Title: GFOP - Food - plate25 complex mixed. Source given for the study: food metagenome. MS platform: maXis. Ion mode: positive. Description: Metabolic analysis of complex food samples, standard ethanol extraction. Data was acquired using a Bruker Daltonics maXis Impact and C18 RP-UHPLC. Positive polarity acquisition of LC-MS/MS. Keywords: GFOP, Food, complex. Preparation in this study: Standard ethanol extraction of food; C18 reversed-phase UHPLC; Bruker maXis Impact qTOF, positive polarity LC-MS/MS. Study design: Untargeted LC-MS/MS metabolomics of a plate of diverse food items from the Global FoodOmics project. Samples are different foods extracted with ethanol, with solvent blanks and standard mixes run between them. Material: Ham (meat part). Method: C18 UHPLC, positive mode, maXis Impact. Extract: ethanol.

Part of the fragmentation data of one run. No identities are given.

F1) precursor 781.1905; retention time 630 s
'146.981','5';'184.073','100';'299.061','4';'356.070','4';'357.073','4';'359.032','5';'781.187','30'

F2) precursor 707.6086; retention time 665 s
'203.052','5';'705.590','8';'707.605','100'

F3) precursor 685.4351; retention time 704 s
'683.432','4';'685.434','100'

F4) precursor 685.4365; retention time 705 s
'685.435','100'

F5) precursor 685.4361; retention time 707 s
'685.436','100'

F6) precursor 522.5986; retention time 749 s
'173.993','5';'522.598','100'
